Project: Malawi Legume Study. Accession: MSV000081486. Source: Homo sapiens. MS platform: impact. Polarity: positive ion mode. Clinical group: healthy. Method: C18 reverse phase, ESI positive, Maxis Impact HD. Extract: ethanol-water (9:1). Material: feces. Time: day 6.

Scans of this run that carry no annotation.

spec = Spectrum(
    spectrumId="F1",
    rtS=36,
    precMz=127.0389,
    msms=[(82.065, 2), (84.959, 26), (99.002, 3), (99.042, 3), (99.089, 2), (102.971, 3), (108.042, 3), (120.982, 2), (127.039, 100)]
)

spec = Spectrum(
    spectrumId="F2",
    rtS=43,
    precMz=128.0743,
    msms=[(80.057, 97), (86.955, 62), (97.028, 100)]
)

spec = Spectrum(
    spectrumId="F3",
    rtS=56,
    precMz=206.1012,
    msms=[(117.059, 5), (118.064, 15), (119.070, 5), (142.062, 8), (143.077, 6), (144.080, 16), (146.060, 55), (159.092, 9), (170.060, 5), (188.070, 100), (189.076, 15)]
)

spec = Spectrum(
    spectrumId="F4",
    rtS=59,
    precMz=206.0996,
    msms=[(118.065, 4), (132.082, 7), (144.079, 10), (146.060, 31), (159.092, 11), (188.071, 100), (189.075, 11)]
)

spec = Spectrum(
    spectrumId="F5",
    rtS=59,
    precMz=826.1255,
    msms=[(145.087, 8), (146.059, 8), (188.073, 20), (203.055, 9), (205.095, 34), (206.095, 11), (227.082, 10), (227.915, 8), (351.974, 10), (358.188, 8), (498.015, 9), (512.025, 11), (551.028, 8), (568.275, 10), (571.513, 8), (574.032, 11), (584.091, 8), (622.028, 100), (623.043, 13), (623.980, 8), (624.034, 12), (628.598, 10), (643.966, 8), (644.005, 16), (644.512, 8), (675.363, 9), (706.875, 10), (716.326, 9)]
)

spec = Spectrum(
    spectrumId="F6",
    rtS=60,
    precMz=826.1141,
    msms=[(146.062, 8), (159.095, 8), (188.070, 34), (204.049, 10), (205.103, 33), (206.099, 9), (373.979, 9), (388.713, 9), (395.842, 8), (489.875, 10), (506.926, 8), (509.424, 9), (538.958, 7), (545.203, 11), (546.891, 7), (579.849, 11), (583.549, 15), (592.893, 10), (616.490, 11), (622.026, 100), (623.038, 15), (623.572, 8), (623.714, 8), (690.968, 10), (734.288, 9), (743.112, 10), (747.020, 8), (773.820, 9)]
)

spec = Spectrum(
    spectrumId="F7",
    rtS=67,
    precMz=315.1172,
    msms=[(83.088, 7), (85.030, 7), (105.033, 12), (107.020, 4), (149.060, 100), (150.061, 13), (153.069, 6), (182.999, 6), (184.098, 6), (195.099, 5), (206.989, 6), (219.003, 5), (247.031, 5), (247.088, 6), (251.035, 7), (253.103, 5), (264.906, 6), (266.911, 4), (272.927, 8), (274.935, 4), (275.074, 5), (285.061, 5), (292.890, 6), (293.014, 6), (305.216, 5), (313.198, 4)]
)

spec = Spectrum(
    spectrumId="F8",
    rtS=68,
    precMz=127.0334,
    msms=[(80.988, 12), (81.033, 15), (82.068, 15), (84.959, 100), (97.027, 17), (102.969, 41)]
)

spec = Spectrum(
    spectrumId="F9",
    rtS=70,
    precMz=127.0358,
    msms=[(81.044, 5), (84.042, 4), (84.959, 61), (85.961, 3), (88.025, 5), (102.969, 13), (103.996, 5), (105.021, 4), (108.043, 5), (108.993, 4), (116.971, 3), (120.989, 11), (127.038, 100)]
)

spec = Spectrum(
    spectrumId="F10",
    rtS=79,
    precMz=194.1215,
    msms=[(100.971, 6), (123.014, 6), (124.991, 7), (134.941, 6), (135.045, 55), (144.983, 7), (152.973, 7), (170.972, 8), (182.035, 7), (186.044, 14), (194.118, 100)]
)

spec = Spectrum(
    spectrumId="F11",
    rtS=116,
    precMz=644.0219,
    msms=[(225.939, 3), (236.812, 3), (245.936, 4), (250.959, 3), (258.952, 3), (305.040, 3), (337.205, 3), (349.911, 4), (357.092, 3), (390.943, 3), (418.475, 3), (428.459, 4), (436.008, 2), (475.115, 3), (481.184, 2), (489.177, 4), (502.724, 3), (519.999, 4), (524.471, 3), (524.809, 3), (548.850, 4), (550.116, 3), (566.823, 3), (581.490, 4), (601.170, 3), (602.017, 10), (607.992, 3), (644.013, 100)]
)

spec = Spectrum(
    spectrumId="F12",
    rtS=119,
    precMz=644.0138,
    msms=[(145.995, 3), (182.999, 3), (300.083, 3), (311.931, 3), (313.389, 2), (321.045, 3), (364.375, 3), (370.444, 3), (410.080, 2), (422.015, 2), (434.426, 5), (442.788, 3), (453.988, 3), (482.122, 2), (486.800, 2), (501.036, 2), (507.379, 4), (539.997, 3), (561.791, 3), (566.009, 2), (586.180, 2), (596.148, 3), (603.107, 3), (613.848, 3), (624.298, 2), (641.002, 12), (641.254, 3), (644.012, 100)]
)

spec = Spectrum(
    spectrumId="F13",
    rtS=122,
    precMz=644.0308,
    msms=[(88.052, 69), (150.063, 50), (208.111, 46), (236.999, 42), (276.874, 62), (303.977, 46), (315.991, 50), (316.989, 54), (384.177, 38), (385.226, 48), (393.099, 60), (408.910, 56), (417.047, 56), (421.226, 37), (455.993, 42), (458.987, 58), (477.987, 37), (483.775, 50), (518.020, 38), (550.892, 50), (550.943, 58), (558.981, 48), (563.719, 37), (602.021, 60), (622.028, 100), (639.459, 42), (640.993, 56), (641.510, 96)]
)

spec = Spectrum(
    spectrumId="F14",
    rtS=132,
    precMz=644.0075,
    msms=[(217.132, 6), (234.936, 5), (235.980, 4), (285.954, 4), (323.043, 4), (337.198, 5), (342.995, 6), (344.989, 5), (363.006, 6), (367.223, 5), (377.142, 5), (401.937, 4), (409.467, 4), (494.011, 4), (494.879, 4), (512.930, 5), (517.515, 6), (523.109, 4), (545.187, 4), (566.624, 5), (579.094, 5), (637.986, 4), (639.802, 5), (641.013, 24), (641.209, 5), (641.255, 5), (641.496, 6), (644.011, 100)]
)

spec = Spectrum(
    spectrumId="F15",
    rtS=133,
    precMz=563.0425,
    msms=[(163.025, 12), (169.826, 9), (201.942, 9), (203.049, 10), (237.971, 7), (271.032, 10), (292.967, 9), (293.018, 100), (294.019, 13), (295.011, 15), (295.110, 7), (311.025, 13), (317.973, 9), (337.096, 7), (340.106, 7), (369.064, 8), (393.933, 10), (421.938, 11), (426.834, 7), (451.086, 11), (455.057, 10), (459.921, 7), (464.057, 9), (468.909, 8), (475.912, 7), (480.536, 9), (481.200, 9), (490.588, 11)]
)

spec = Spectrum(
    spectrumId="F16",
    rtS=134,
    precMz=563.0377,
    msms=[(149.045, 5), (218.997, 4), (271.030, 7), (284.911, 4), (292.958, 5), (293.012, 100), (294.017, 18), (294.326, 6), (295.110, 4), (296.017, 4), (311.023, 10), (317.180, 4), (317.943, 5), (344.998, 6), (363.015, 6), (365.194, 4), (412.125, 7), (424.509, 4), (451.427, 4)]
)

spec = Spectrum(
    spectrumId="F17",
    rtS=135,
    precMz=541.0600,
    msms=[(150.066, 6), (156.011, 78), (157.011, 5), (260.138, 6), (270.979, 5), (271.031, 100), (272.034, 12), (273.033, 11), (275.085, 5), (290.963, 5), (300.036, 6), (326.992, 5), (342.072, 7), (344.023, 7), (358.977, 6), (363.003, 7), (368.146, 8), (376.108, 5), (378.175, 5), (406.070, 5), (406.836, 5), (429.703, 5), (436.995, 5), (448.089, 5), (457.010, 5), (483.960, 5), (488.220, 8), (515.023, 9)]
)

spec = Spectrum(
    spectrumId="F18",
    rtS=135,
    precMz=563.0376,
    msms=[(105.037, 7), (110.090, 11), (157.062, 7), (169.105, 11), (226.083, 6), (291.082, 6), (291.113, 8), (292.961, 10), (293.012, 100), (295.019, 12), (295.194, 10), (311.032, 10), (324.076, 9), (329.983, 8), (351.860, 7), (359.939, 7), (363.013, 7), (377.040, 7), (406.119, 9), (410.971, 6), (466.206, 7), (480.927, 7), (485.948, 9), (517.028, 8), (523.858, 9), (542.913, 8), (555.991, 9), (559.750, 8)]
)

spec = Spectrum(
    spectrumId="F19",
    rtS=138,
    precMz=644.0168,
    msms=[(150.063, 5), (166.064, 5), (208.884, 5), (322.364, 10), (335.183, 5), (370.982, 5), (384.863, 6), (397.260, 6), (430.852, 7), (436.993, 5), (449.418, 7), (479.264, 5), (481.561, 9), (498.228, 5), (513.953, 6), (526.905, 5), (531.979, 7), (532.597, 6), (557.096, 6), (598.259, 7), (602.056, 5), (605.977, 7), (619.364, 10), (625.156, 6), (640.952, 7), (641.007, 5), (641.515, 5), (644.008, 100)]
)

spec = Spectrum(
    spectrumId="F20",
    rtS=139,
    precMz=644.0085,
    msms=[(120.049, 7), (231.080, 7), (255.173, 6), (260.933, 6), (275.140, 6), (309.954, 5), (311.950, 5), (353.971, 7), (357.066, 7), (362.992, 5), (373.225, 7), (383.119, 6), (398.075, 8), (414.202, 5), (420.175, 7), (439.001, 7), (448.058, 7), (448.149, 7), (471.237, 7), (480.093, 6), (496.879, 9), (502.350, 5), (530.650, 8), (581.190, 7), (587.985, 5), (602.049, 10), (641.007, 6), (644.010, 100)]
)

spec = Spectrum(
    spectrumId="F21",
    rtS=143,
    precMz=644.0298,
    msms=[(177.051, 47), (190.240, 60), (191.049, 49), (241.137, 47), (279.152, 51), (308.038, 64), (335.042, 49), (337.116, 53), (370.988, 53), (455.124, 60), (492.801, 55), (495.956, 47), (496.279, 51), (505.005, 51), (512.290, 53), (513.590, 66), (521.044, 49), (531.608, 60), (546.307, 70), (554.958, 51), (561.988, 47), (585.019, 51), (602.062, 77), (606.906, 79), (632.147, 51), (640.992, 100), (641.499, 47), (642.120, 49)]
)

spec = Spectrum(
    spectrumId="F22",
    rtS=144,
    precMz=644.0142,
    msms=[(167.042, 7), (177.056, 7), (256.939, 7), (261.825, 8), (325.989, 8), (328.170, 7), (342.203, 10), (350.118, 6), (369.916, 6), (370.058, 8), (371.976, 5), (392.158, 7), (423.745, 8), (430.896, 5), (434.891, 10), (486.408, 7), (511.018, 6), (513.157, 8), (517.193, 7), (517.998, 16), (538.321, 6), (544.433, 6), (545.639, 7), (557.543, 8), (561.042, 7), (569.439, 6), (641.006, 12), (644.011, 100)]
)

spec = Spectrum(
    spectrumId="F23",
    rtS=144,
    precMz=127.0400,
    msms=[(82.062, 12), (84.959, 28), (86.948, 7), (110.062, 5), (127.038, 100)]
)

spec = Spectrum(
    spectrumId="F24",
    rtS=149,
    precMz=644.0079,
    msms=[(230.933, 6), (254.107, 6), (289.952, 12), (295.853, 6), (311.951, 9), (325.236, 7), (331.961, 6), (368.797, 6), (368.910, 10), (374.930, 9), (428.155, 6), (441.184, 8), (452.352, 6), (462.922, 6), (479.997, 7), (487.372, 6), (507.478, 6), (527.998, 6), (528.986, 8), (534.718, 8), (556.747, 7), (574.410, 7), (590.071, 6), (602.024, 14), (603.596, 6), (623.025, 7), (641.000, 20), (644.015, 100)]
)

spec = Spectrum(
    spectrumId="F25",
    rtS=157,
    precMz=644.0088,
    msms=[(120.082, 5), (213.124, 4), (280.736, 4), (282.142, 4), (303.066, 5), (328.845, 5), (332.912, 4), (347.765, 6), (353.021, 6), (363.401, 4), (366.080, 4), (371.034, 5), (402.862, 4), (465.099, 4), (480.318, 4), (487.934, 4), (503.073, 4), (515.366, 4), (524.386, 4), (542.091, 6), (558.004, 6), (596.239, 4), (602.021, 7), (612.312, 5), (635.688, 4), (641.006, 21), (642.365, 4), (644.011, 100)]
)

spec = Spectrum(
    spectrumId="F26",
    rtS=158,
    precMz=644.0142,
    msms=[(86.094, 8), (161.000, 7), (168.004, 7), (168.863, 6), (206.009, 11), (300.134, 7), (310.994, 9), (320.907, 6), (323.909, 7), (337.107, 6), (338.750, 9), (353.183, 6), (397.818, 9), (437.178, 8), (467.286, 6), (505.141, 8), (515.724, 7), (530.473, 6), (564.143, 7), (594.734, 7), (600.555, 11), (602.013, 15), (603.184, 7), (623.007, 9), (636.862, 7), (640.978, 12), (642.333, 9), (644.012, 100)]
)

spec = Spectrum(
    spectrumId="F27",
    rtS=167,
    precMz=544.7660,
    msms=[(141.063, 9), (161.129, 10), (183.141, 11), (215.137, 14), (279.136, 11), (286.962, 9), (337.253, 12), (345.044, 12), (364.009, 14), (365.406, 9), (424.493, 11), (457.213, 13), (468.992, 14), (473.771, 10), (482.797, 9), (488.548, 14), (507.150, 10), (518.256, 9), (519.027, 9), (521.990, 10), (530.586, 9), (534.747, 36), (535.760, 82), (536.264, 31), (536.780, 14), (538.248, 9), (543.265, 10), (544.768, 100)]
)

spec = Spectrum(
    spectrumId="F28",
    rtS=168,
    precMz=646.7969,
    msms=[(103.053, 8), (136.081, 6), (141.055, 10), (163.111, 7), (213.123, 7), (252.112, 8), (267.028, 7), (319.962, 7), (335.829, 7), (337.039, 6), (343.193, 7), (358.897, 6), (388.368, 9), (416.944, 6), (439.436, 9), (482.569, 8), (498.870, 7), (503.995, 7), (514.262, 8), (517.202, 6), (527.197, 7), (542.246, 12), (557.274, 13), (557.765, 8), (600.952, 7), (643.932, 8), (644.013, 100), (645.016, 26)]
)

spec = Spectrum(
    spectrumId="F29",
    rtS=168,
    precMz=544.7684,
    msms=[(115.033, 12), (136.073, 14), (145.037, 9), (148.127, 11), (163.058, 11), (215.148, 12), (221.074, 9), (257.314, 12), (260.088, 9), (295.089, 9), (391.091, 9), (391.188, 8), (425.165, 9), (430.294, 12), (430.342, 12), (457.192, 20), (457.707, 20), (458.182, 9), (490.861, 10), (494.107, 10), (505.963, 9), (512.232, 9), (534.750, 13), (535.761, 77), (536.271, 47), (542.739, 15), (543.139, 12), (544.764, 100)]
)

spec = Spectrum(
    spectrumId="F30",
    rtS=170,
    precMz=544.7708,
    msms=[(128.071, 11), (159.116, 6), (174.046, 6), (249.914, 7), (279.132, 5), (333.082, 5), (417.175, 5), (435.729, 7), (454.316, 5), (471.344, 8), (473.803, 9), (481.491, 5), (481.670, 6), (481.982, 5), (511.235, 7), (523.537, 7), (526.754, 7), (526.792, 6), (534.759, 8), (535.252, 11), (535.715, 7), (535.765, 100), (536.264, 58), (536.772, 9), (537.193, 6), (542.335, 7), (543.161, 5), (543.192, 5)]
)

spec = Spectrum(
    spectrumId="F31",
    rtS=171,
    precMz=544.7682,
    msms=[(85.033, 7), (97.028, 6), (153.021, 6), (159.109, 7), (163.045, 4), (174.078, 5), (183.146, 5), (245.041, 5), (291.028, 4), (296.111, 5), (326.117, 6), (328.803, 5), (337.100, 6), (401.094, 4), (415.887, 8), (425.719, 5), (426.480, 4), (446.708, 4), (466.662, 6), (469.158, 4), (469.187, 5), (534.742, 5), (535.762, 100), (536.264, 51), (536.324, 5), (536.765, 23), (542.219, 4), (542.737, 5)]
)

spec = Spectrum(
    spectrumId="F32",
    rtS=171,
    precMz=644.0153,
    msms=[(204.094, 5), (217.110, 6), (247.084, 6), (250.041, 5), (339.065, 5), (362.911, 7), (365.131, 5), (380.032, 5), (396.069, 6), (415.933, 7), (418.507, 7), (456.038, 5), (457.236, 5), (458.010, 5), (479.980, 5), (498.676, 5), (510.877, 9), (515.722, 5), (526.972, 6), (574.646, 7), (597.287, 8), (602.012, 10), (604.251, 5), (617.880, 6), (621.687, 6), (641.001, 24), (642.261, 6), (644.009, 100)]
)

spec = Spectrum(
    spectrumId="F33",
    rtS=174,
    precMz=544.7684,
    msms=[(85.027, 5), (119.084, 10), (133.039, 4), (135.084, 5), (148.121, 4), (242.140, 4), (259.768, 5), (289.150, 4), (311.950, 4), (325.096, 5), (373.366, 4), (378.029, 4), (405.032, 4), (448.346, 4), (457.171, 4), (457.210, 8), (457.721, 6), (465.199, 14), (466.205, 8), (476.941, 4), (479.096, 4), (486.243, 4), (535.765, 71), (536.270, 27), (536.770, 10), (537.261, 6), (537.758, 8), (544.768, 100)]
)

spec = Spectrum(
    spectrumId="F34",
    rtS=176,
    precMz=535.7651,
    msms=[(112.073, 6), (115.039, 8), (161.087, 7), (163.065, 10), (164.060, 5), (182.098, 9), (205.018, 6), (216.096, 5), (223.115, 6), (261.965, 5), (274.157, 6), (286.945, 6), (300.206, 8), (336.986, 6), (344.662, 6), (352.146, 6), (391.151, 6), (406.920, 6), (431.397, 6), (437.476, 7), (446.929, 6), (460.343, 6), (478.787, 6), (508.915, 5), (526.757, 100), (527.262, 46), (527.762, 22), (528.270, 9)]
)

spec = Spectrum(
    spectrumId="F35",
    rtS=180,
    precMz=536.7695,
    msms=[(112.073, 5), (133.049, 5), (414.340, 5), (526.762, 17), (527.175, 4), (527.260, 17), (527.768, 100), (528.272, 46), (528.766, 24)]
)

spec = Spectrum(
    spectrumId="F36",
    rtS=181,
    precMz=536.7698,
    msms=[(527.763, 100), (528.267, 60), (528.767, 28), (529.266, 7)]
)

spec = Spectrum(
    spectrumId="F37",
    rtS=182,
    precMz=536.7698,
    msms=[(414.336, 7), (526.762, 6), (527.766, 100), (528.267, 72), (528.767, 19), (529.269, 11)]
)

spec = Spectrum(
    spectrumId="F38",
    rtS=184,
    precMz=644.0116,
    msms=[(95.050, 5), (169.095, 5), (170.082, 4), (297.085, 4), (331.221, 4), (334.164, 6), (341.152, 5), (390.028, 4), (409.245, 5), (437.979, 4), (446.263, 4), (448.854, 6), (456.293, 4), (466.498, 7), (471.089, 5), (497.328, 4), (500.536, 5), (523.905, 4), (528.208, 4), (535.798, 7), (602.040, 4), (609.688, 4), (622.041, 7), (624.344, 4), (637.805, 4), (641.006, 10), (642.019, 5), (644.008, 100)]
)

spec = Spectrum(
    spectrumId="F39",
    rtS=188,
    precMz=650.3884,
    msms=[(135.046, 4), (147.048, 4), (156.096, 6), (166.098, 4), (171.115, 5), (185.138, 5), (253.194, 17), (271.212, 4), (319.252, 4), (335.013, 5), (337.104, 12), (369.057, 4), (376.926, 5), (433.265, 6), (506.290, 5), (508.613, 5), (516.582, 5), (526.919, 4), (543.330, 12), (544.334, 6), (560.583, 4), (572.353, 18), (574.383, 7), (590.374, 47), (591.381, 12), (632.382, 10), (636.302, 5), (650.390, 100)]
)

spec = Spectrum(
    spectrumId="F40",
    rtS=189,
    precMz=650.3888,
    msms=[(91.057, 5), (114.045, 5), (121.073, 5), (131.047, 5), (173.134, 6), (213.158, 5), (253.192, 12), (255.218, 11), (274.102, 6), (302.041, 5), (337.102, 19), (389.259, 5), (410.979, 5), (480.472, 5), (504.459, 5), (543.336, 11), (545.321, 5), (545.359, 6), (546.348, 5), (559.037, 5), (572.356, 9), (572.696, 5), (590.361, 33), (591.364, 15), (592.385, 7), (632.363, 8), (633.365, 6), (650.391, 100)]
)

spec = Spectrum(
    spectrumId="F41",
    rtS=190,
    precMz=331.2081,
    msms=[(84.961, 2), (90.106, 3), (100.962, 2), (130.972, 3), (149.062, 10), (150.065, 2), (151.056, 2), (165.111, 2), (172.074, 2), (179.078, 2), (194.998, 2), (201.070, 2), (209.103, 2), (221.028, 2), (265.136, 2), (269.143, 2), (271.109, 2), (282.891, 2), (284.176, 2), (290.807, 2), (290.903, 2), (290.924, 2), (300.974, 2), (301.159, 2), (329.098, 3), (329.149, 2), (329.190, 6), (331.208, 100)]
)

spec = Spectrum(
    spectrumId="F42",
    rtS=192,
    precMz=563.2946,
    msms=[(91.039, 6), (95.086, 5), (127.040, 10), (133.048, 13), (140.074, 5), (145.050, 9), (161.131, 12), (163.059, 14), (165.095, 6), (241.066, 5), (295.101, 11), (329.087, 5), (457.205, 52), (457.711, 12), (458.213, 5), (490.352, 11), (491.356, 10), (498.306, 5), (512.744, 5), (526.757, 28), (527.256, 22), (535.763, 100), (536.265, 54), (536.721, 5), (536.766, 17), (556.770, 16), (557.277, 14), (557.761, 5)]
)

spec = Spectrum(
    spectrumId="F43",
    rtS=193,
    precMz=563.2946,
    msms=[(91.054, 11), (145.051, 16), (156.100, 13), (157.105, 10), (163.061, 16), (426.193, 13), (443.318, 13), (446.152, 11), (447.019, 12), (457.208, 54), (457.719, 18), (474.557, 22), (490.344, 20), (512.232, 16), (518.246, 12), (526.759, 51), (527.261, 26), (527.762, 17), (528.266, 15), (528.339, 14), (535.767, 100), (536.267, 52), (536.762, 25), (538.008, 11), (556.755, 24), (560.195, 10), (560.994, 12), (563.291, 11)]
)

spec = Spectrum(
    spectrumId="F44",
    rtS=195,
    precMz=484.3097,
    msms=[(84.080, 51), (110.070, 67), (118.001, 63), (122.023, 65), (127.071, 49), (128.990, 49), (147.043, 65), (180.101, 57), (209.037, 63), (220.140, 49), (234.926, 59), (256.019, 92), (266.143, 55), (277.099, 59), (293.211, 63), (294.176, 51), (304.068, 57), (322.175, 51), (336.111, 69), (342.982, 69), (359.056, 55), (386.206, 65), (432.686, 59), (438.295, 100), (466.289, 82), (467.232, 71), (477.270, 63), (481.293, 65)]
)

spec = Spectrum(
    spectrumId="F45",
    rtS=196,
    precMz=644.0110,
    msms=[(83.023, 6), (125.993, 5), (138.092, 5), (159.093, 6), (165.986, 5), (209.081, 7), (215.148, 6), (223.150, 6), (370.040, 5), (381.856, 6), (382.002, 6), (408.186, 5), (433.891, 6), (480.219, 5), (480.392, 6), (507.089, 6), (510.308, 5), (513.675, 6), (516.144, 6), (538.111, 7), (538.696, 7), (561.296, 7), (564.311, 5), (622.022, 6), (638.095, 5), (641.000, 12), (641.350, 8), (644.008, 100)]
)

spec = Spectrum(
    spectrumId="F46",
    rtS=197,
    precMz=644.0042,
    msms=[(136.075, 5), (203.071, 8), (243.015, 6), (262.057, 7), (269.203, 7), (283.147, 5), (286.083, 7), (287.150, 5), (304.037, 5), (332.240, 5), (339.362, 6), (354.141, 8), (411.030, 6), (421.872, 8), (432.192, 8), (470.746, 6), (493.083, 7), (523.032, 6), (531.957, 5), (534.255, 7), (535.076, 7), (536.388, 6), (618.233, 5), (619.195, 7), (637.939, 5), (641.015, 9), (641.485, 10), (644.006, 100)]
)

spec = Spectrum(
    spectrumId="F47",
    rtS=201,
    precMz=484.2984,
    msms=[(91.983, 4), (122.029, 4), (156.079, 4), (163.061, 5), (187.091, 4), (207.112, 5), (239.926, 4), (248.037, 4), (255.109, 3), (263.140, 3), (267.056, 3), (273.144, 4), (301.049, 5), (303.049, 6), (370.435, 4), (411.934, 7), (420.286, 4), (421.488, 4), (425.135, 4), (438.299, 10), (440.322, 8), (449.332, 4), (466.295, 7), (473.371, 4), (481.230, 4), (481.677, 4), (482.684, 4), (484.301, 100)]
)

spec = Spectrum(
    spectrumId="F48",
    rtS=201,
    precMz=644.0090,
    msms=[(134.928, 8), (136.078, 12), (145.052, 7), (147.112, 8), (160.988, 9), (195.070, 8), (224.858, 10), (238.073, 7), (342.838, 7), (347.057, 8), (363.011, 9), (382.178, 8), (398.845, 9), (435.432, 11), (455.099, 7), (471.737, 10), (472.524, 8), (503.559, 11), (551.204, 10), (561.219, 8), (582.561, 8), (590.261, 10), (614.196, 7), (620.721, 8), (626.003, 9), (641.013, 13), (641.361, 8), (644.007, 100)]
)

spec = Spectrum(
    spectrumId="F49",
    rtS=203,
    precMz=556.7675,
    msms=[(95.100, 7), (145.050, 10), (155.074, 5), (163.055, 9), (229.158, 7), (253.194, 8), (289.025, 6), (297.215, 6), (342.120, 7), (366.154, 6), (408.497, 6), (409.182, 6), (412.308, 6), (418.993, 6), (421.474, 6), (431.234, 6), (441.091, 6), (456.202, 13), (499.245, 6), (504.951, 6), (513.249, 5), (517.743, 8), (526.594, 6), (526.757, 100), (527.260, 22), (527.755, 8), (531.287, 6), (556.770, 71)]
)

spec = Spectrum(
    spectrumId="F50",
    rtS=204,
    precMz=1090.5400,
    msms=[(213.157, 6), (227.107, 6), (252.180, 7), (253.196, 16), (269.150, 6), (288.075, 7), (513.140, 6), (530.112, 7), (546.067, 8), (573.464, 6), (608.047, 8), (638.813, 7), (692.291, 6), (708.918, 7), (744.994, 6), (770.910, 9), (846.950, 6), (890.348, 7), (933.724, 6), (984.053, 8), (996.632, 6), (1024.719, 9), (1030.511, 38), (1031.524, 14), (1031.586, 13), (1032.553, 12), (1082.913, 6), (1090.539, 100)]
)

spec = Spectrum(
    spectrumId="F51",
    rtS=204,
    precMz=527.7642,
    msms=[(85.027, 4), (96.080, 4), (97.024, 4), (127.041, 4), (157.103, 3), (174.127, 4), (175.117, 3), (227.125, 3), (247.989, 4), (253.121, 3), (292.919, 4), (325.097, 4), (326.133, 3), (372.018, 4), (372.126, 4), (373.184, 4), (398.899, 4), (419.743, 4), (428.013, 4), (434.085, 5), (437.447, 5), (438.242, 4), (497.144, 5), (508.515, 4), (513.583, 5), (518.755, 5), (524.955, 4), (527.765, 100)]
)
